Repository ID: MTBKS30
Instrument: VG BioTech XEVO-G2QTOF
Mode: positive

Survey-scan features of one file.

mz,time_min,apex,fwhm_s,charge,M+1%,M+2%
783.416,4.26,7.3e2,2,-,-,-
597.205,4.26,7.1e2,1,-,-,-
665.216,4.26,5.7e2,2,-,-,-
585.346,4.26,8.1e2,1,-,-,-
1185.448,4.26,7.8e2,1,-,-,-
450.239,4.26,5.0e2,1,-,-,-
593.298,4.26,1.5e3,2,-,-,-
405.276,4.26,1.2e3,1,1,25,-
442.303,4.26,1.0e3,3,1,21,-
1086.475,4.26,7.4e2,1,-,-,-
566.210,4.27,8.7e2,1,-,-,-
121.065,4.27,8.1e2,1,-,-,-
504.257,4.27,6.3e2,1,-,-,-
586.223,4.27,7.6e2,1,-,-,-
1165.421,4.27,1.0e3,1,-,-,-
585.337,4.27,8.7e2,2,1,48,-
665.208,4.27,6.0e2,1,1,39,-
135.116,4.27,5.4e2,2,-,-,-
459.309,4.27,8.9e2,2,-,-,-
345.243,4.27,8.7e2,3,1,22,-
283.166,4.27,7.9e2,2,-,-,-
119.087,4.27,5.4e2,1,-,-,-
855.325,4.27,4.8e2,0,-,-,-
951.266,4.28,1.1e3,3,-,-,-
186.084,4.28,1.0e3,2,-,-,-
345.237,4.28,7.0e2,1,1,27,-
1103.514,4.28,5.6e2,1,-,-,-
442.314,4.28,5.4e2,1,-,-,-
621.371,4.28,1.6e3,1,-,-,-
327.232,4.28,1.4e3,3,1,26,-
604.356,4.28,1.0e3,3,-,-,-
566.217,4.28,6.6e2,2,-,-,-
610.292,4.28,7.7e2,2,-,-,-
1169.389,4.28,5.6e2,2,1,53,-
109.101,4.28,4.7e2,4,-,-,-
405.279,4.28,1.4e3,1,-,-,-
193.158,4.28,1.3e3,3,-,-,-
309.223,4.28,8.5e2,2,-,-,-
1203.441,4.28,8.2e2,1,-,-,-
585.347,4.28,5.5e2,1,-,-,-
